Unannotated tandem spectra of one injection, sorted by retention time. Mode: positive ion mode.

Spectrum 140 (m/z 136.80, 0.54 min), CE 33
    88.78, 13
    89.92, 17
    90.89, 11
    93.03, 34
    95.03, 7
    107.71, 7
    108.93, 17
    117.85, 66
    118.85, 15
    137.03, 100

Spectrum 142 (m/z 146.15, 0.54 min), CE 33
    71.86, 44
    74.82, 24
    111.98, 13
    129.03, 100
    146.07, 4

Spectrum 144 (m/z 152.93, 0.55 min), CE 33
    123.94, 9
    133.90, 81
    134.86, 100
    152.91, 9

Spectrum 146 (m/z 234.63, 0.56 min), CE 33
    188.03, 7
    189.10, 26
    201.99, 6
    202.85, 6
    206.91, 8
    215.89, 100
    217.01, 47
    234.75, 20

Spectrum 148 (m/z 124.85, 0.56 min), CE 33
    92.77, 8
    96.87, 4
    105.80, 4
    106.82, 100
    124.94, 17

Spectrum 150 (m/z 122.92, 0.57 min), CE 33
    104.89, 100

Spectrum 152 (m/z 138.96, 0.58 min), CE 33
    82.91, 4
    92.80, 100
    94.97, 7
    108.83, 5
    110.83, 9
    119.89, 16
    120.91, 67
    122.08, 5
    129.45, 11
    139.10, 32

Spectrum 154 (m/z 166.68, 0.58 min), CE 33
    134.98, 15
    148.71, 100
    166.90, 6

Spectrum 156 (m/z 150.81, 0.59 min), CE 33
    132.77, 100
    150.91, 9

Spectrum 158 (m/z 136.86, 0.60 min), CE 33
    88.72, 20
    89.96, 12
    90.87, 6
    93.07, 29
    94.98, 8
    107.94, 9
    108.91, 22
    117.94, 64
    118.84, 29
    136.96, 100

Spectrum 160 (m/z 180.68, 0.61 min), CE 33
    132.11, 6
    133.05, 65
    133.96, 100
    134.94, 54
    147.95, 41
    148.94, 15
    151.92, 5
    152.96, 10
    161.85, 42
    162.96, 30

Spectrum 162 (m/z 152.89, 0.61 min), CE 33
    123.90, 7
    133.77, 100
    134.85, 76
    152.93, 8

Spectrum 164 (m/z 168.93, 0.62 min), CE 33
    122.68, 100

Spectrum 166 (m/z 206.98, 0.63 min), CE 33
    122.71, 100

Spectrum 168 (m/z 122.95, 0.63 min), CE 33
    72.95, 1
    104.85, 1
    122.73, 100

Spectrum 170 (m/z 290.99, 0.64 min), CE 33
    206.87, 100

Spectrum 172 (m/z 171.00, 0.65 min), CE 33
    108.88, 5
    123.95, 37
    124.85, 44
    126.07, 6
    153.26, 28
    153.95, 100

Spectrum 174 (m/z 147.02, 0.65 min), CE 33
    129.97, 100

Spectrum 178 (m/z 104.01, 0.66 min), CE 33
    103.95, 100

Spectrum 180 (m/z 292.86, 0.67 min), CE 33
    130.00, 9
    147.03, 100

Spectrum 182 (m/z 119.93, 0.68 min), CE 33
    73.86, 86
    101.96, 100
    119.82, 49

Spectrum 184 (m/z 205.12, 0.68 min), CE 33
    169.19, 8
    170.02, 39
    186.06, 11
    187.09, 100

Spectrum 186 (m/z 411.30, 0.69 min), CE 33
    177.95, 48
    232.11, 44
    249.22, 26
    295.19, 9
    323.19, 100
    324.25, 20
    328.22, 13
    354.35, 25
    368.35, 8
    380.38, 9

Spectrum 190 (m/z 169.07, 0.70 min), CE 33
    73.94, 34
    77.78, 100
    101.86, 5
    121.90, 12
    123.04, 18
    133.82, 8
    141.09, 20
    150.00, 11
    151.03, 22
    152.04, 93

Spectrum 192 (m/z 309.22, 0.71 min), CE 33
    273.13, 21
    291.16, 100

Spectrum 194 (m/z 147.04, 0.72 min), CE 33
    129.84, 100

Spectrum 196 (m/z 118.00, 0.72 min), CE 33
    86.87, 11
    99.83, 54
    100.92, 5
    117.94, 100

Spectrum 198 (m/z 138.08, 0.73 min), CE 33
    90.89, 3
    108.95, 1
    118.91, 7
    119.92, 1
    137.99, 100

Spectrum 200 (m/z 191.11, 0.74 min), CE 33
    61.98, 22
    173.08, 100
    174.09, 35

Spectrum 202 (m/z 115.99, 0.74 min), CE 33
    69.85, 32
    115.93, 100

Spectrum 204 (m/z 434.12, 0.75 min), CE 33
    254.97, 56
    416.11, 14
    417.07, 100

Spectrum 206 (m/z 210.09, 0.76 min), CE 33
    193.02, 100

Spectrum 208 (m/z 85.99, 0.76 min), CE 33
    84.79, 2
    85.82, 100

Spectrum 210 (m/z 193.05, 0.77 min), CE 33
    146.92, 100
    156.96, 84
    164.75, 9
    174.95, 12

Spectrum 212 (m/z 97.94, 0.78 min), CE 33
    97.93, 100

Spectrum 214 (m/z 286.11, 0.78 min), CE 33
    123.93, 100
    251.03, 10
    269.05, 5

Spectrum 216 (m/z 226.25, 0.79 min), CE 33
    102.84, 22
    123.89, 100
    124.94, 6
    192.96, 4

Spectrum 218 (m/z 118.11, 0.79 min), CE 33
    99.84, 15
    100.79, 100
    117.98, 60

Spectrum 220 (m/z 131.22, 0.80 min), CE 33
    113.90, 100
    131.06, 18

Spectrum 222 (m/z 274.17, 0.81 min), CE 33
    199.06, 100
    200.05, 7

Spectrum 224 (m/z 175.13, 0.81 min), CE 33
    111.91, 100
    128.12, 15
    129.02, 76
    156.96, 31

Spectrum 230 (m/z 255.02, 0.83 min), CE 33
    122.97, 100

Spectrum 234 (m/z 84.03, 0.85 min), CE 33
    83.94, 100

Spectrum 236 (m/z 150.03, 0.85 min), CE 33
    103.06, 1
    120.92, 1
    122.03, 1
    123.03, 5
    130.94, 3
    131.92, 5
    132.97, 2
    150.05, 100

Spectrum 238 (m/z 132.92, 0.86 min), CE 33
    72.92, 16
    85.89, 26
    86.82, 100
    87.92, 6
    101.06, 28
    103.82, 10
    105.00, 8
    113.92, 57
    114.91, 47
    132.94, 78

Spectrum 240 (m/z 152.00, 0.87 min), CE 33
    106.99, 4
    108.94, 5
    122.98, 65
    124.16, 12
    132.94, 18
    134.16, 19
    134.93, 100
    152.11, 5

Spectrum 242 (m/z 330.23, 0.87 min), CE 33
    241.15, 4
    258.91, 34
    277.10, 5
    294.92, 100
    312.96, 10

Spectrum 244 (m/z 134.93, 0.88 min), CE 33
    88.03, 8
    88.93, 100
    106.70, 40
    115.91, 17
    116.89, 15
    135.10, 46

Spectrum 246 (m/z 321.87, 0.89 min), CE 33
    277.93, 100

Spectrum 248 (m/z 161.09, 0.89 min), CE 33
    129.86, 100
    131.03, 8
    161.03, 25

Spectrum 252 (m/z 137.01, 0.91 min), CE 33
    135.91, 100
    136.95, 9

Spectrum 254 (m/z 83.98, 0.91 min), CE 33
    83.94, 100

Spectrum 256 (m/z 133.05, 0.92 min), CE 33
    72.90, 4
    85.93, 8
    86.86, 29
    96.92, 7
    100.97, 87
    102.00, 4
    113.86, 100
    114.84, 27
    115.97, 4
    133.02, 53

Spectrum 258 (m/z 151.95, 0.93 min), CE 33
    108.98, 2
    110.00, 3
    122.96, 7
    124.12, 2
    132.84, 2
    134.13, 1
    134.86, 26
    135.80, 2
    152.05, 100

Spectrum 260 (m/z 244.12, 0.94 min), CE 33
    83.91, 100
    215.11, 42

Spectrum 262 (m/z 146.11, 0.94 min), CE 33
    59.99, 7
    85.89, 13
    86.89, 47
    103.98, 41
    127.04, 11
    128.02, 78
    129.07, 34
    145.92, 100

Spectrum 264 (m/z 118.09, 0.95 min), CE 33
    71.85, 100
    118.00, 33

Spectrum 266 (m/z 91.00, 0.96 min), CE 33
    61.89, 2
    71.91, 1
    72.95, 2
    90.91, 100

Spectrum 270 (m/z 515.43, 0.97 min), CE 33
    258.24, 8
    284.18, 13
    341.23, 100
    342.27, 21
    432.22, 23
    458.27, 31
    459.33, 8
    469.35, 23
    472.31, 8
    497.37, 23

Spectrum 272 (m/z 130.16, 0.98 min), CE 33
    85.03, 6
    111.87, 100
    129.89, 49

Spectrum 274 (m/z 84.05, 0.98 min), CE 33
    82.88, 1
    83.82, 100

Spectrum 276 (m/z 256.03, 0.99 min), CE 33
    123.85, 100

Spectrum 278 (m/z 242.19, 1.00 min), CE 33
    225.00, 100

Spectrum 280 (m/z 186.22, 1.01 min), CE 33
    83.95, 100
    109.93, 7
    141.95, 45
    166.96, 12
    168.20, 18
    169.04, 14
    169.88, 5

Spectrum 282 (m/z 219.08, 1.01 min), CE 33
    89.91, 17
    97.87, 100
    121.98, 8
    173.06, 6
    201.09, 16
    202.03, 17

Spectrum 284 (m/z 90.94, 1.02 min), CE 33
    61.91, 3
    72.88, 10
    73.99, 2
    90.93, 100

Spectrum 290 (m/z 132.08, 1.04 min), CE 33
    68.98, 4
    86.97, 5
    112.88, 1
    114.03, 4
    132.03, 100

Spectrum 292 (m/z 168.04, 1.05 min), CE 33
    149.99, 100

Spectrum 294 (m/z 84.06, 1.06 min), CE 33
    83.79, 100

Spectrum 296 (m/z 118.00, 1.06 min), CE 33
    71.85, 38
    84.89, 2
    98.94, 3
    99.88, 26
    100.94, 3
    117.99, 100

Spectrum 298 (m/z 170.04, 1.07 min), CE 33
    123.97, 100
    152.92, 27

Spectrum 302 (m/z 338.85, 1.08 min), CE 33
    123.99, 6
    153.07, 5
    169.91, 100

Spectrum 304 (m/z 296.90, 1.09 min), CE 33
    149.04, 100
    279.26, 6
    281.16, 12

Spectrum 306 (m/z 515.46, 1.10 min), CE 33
    284.20, 14
    341.30, 70
    342.27, 13
    432.32, 55
    433.33, 12
    458.22, 100
    459.38, 26
    469.32, 15
    472.38, 33
    497.28, 22

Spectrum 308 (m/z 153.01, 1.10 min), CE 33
    106.93, 32
    135.87, 100

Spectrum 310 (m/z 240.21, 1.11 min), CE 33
    197.12, 100
    198.18, 13
    211.15, 29

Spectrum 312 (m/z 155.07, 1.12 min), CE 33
    106.94, 9
    107.92, 32
    108.95, 24
    135.85, 6
    136.90, 100
    137.93, 88

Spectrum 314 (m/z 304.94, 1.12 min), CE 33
    136.04, 6
    152.97, 100

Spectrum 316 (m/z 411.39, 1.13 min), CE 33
    295.19, 100
    296.28, 18
    323.24, 12
    328.25, 21
    354.26, 72
    355.24, 17
    368.30, 27
    369.43, 6
    380.37, 28
    381.35, 6

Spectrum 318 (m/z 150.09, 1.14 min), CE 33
    103.85, 33
    131.91, 14
    132.80, 100

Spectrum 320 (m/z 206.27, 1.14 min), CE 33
    83.98, 4
    177.58, 6
    187.06, 8
    188.06, 4
    190.76, 8
    197.73, 100

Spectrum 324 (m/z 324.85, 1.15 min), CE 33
    163.21, 76
    240.45, 26
    262.31, 29
    277.98, 35
    280.36, 29
    289.02, 34
    292.23, 24
    296.04, 41
    306.93, 100
    314.98, 71

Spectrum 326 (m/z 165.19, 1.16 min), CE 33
    83.94, 6
    85.01, 7
    105.95, 21
    106.88, 45
    121.01, 10
    131.06, 11
    132.12, 21
    133.02, 100
    134.11, 5

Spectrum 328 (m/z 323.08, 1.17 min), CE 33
    163.08, 44
    250.23, 14
    263.09, 16
    277.17, 19
    278.13, 14
    292.16, 21
    294.84, 73
    304.24, 100
    305.20, 39
    314.69, 18

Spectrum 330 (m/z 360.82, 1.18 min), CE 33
    162.10, 37
    163.19, 100
    198.52, 11
    314.03, 27
    315.14, 28
    323.86, 13
    324.79, 36
    342.22, 30
    343.06, 47
    344.14, 17

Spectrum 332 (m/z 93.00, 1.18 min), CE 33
    74.98, 2
    92.95, 100

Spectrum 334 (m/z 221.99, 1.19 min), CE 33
    112.95, 9
    169.01, 12
    186.81, 100
    204.01, 7
    204.72, 17

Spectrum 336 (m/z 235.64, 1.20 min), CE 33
    159.15, 23
    176.17, 35
    179.18, 73
    188.90, 53
    189.93, 66
    203.12, 37
    207.14, 19
    217.19, 93
    218.24, 100
    226.08, 36

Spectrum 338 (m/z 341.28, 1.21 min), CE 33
    258.12, 39
    259.08, 5
    272.18, 4
    284.12, 100
    285.17, 18
    295.15, 9
    297.29, 9
    298.19, 22
    310.29, 12

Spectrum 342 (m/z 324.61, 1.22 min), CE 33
    163.10, 21
    292.09, 55
    296.03, 21
    297.03, 20
    305.66, 46
    306.47, 100
    307.27, 77
    311.96, 28
    314.93, 27
    315.81, 34

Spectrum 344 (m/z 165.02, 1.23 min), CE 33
    84.00, 5
    84.88, 5
    106.07, 23
    106.90, 38
    120.97, 10
    130.99, 11
    132.15, 21
    133.06, 100
    134.03, 5

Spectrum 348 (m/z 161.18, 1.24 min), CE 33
    104.12, 1
    131.90, 2
    133.11, 2
    143.05, 1
    143.96, 1
    159.12, 2
    161.13, 100

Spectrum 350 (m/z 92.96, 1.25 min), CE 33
    74.24, 2
    74.98, 3
    92.92, 100

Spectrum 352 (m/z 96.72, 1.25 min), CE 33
    95.93, 32
    97.01, 100

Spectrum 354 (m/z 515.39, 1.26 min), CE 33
    341.31, 7
    432.25, 8
    458.38, 11
    469.38, 100
    470.39, 26
    497.41, 9

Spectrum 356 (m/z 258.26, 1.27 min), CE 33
    235.21, 100
    240.21, 5
    249.28, 61

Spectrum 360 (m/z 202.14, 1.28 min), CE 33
    61.77, 8
    101.90, 100
    146.16, 10

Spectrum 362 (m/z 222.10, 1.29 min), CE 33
    112.90, 9
    168.88, 11
    186.78, 100
    204.14, 10
    204.85, 15

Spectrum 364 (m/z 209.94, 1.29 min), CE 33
    174.95, 6
    177.98, 8
    192.94, 100

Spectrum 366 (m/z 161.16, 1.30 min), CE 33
    106.70, 2
    118.11, 3
    118.97, 1
    130.06, 1
    133.07, 1
    142.05, 1
    143.00, 1
    144.10, 5
    146.01, 2
    161.02, 100

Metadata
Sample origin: Nicotiana tabacum
Material: leaf
Strain: White Burley
Method: LC-MS positive ion mode, Thermo LTQ
Title: M-CMV infected Nicotiana tabacum
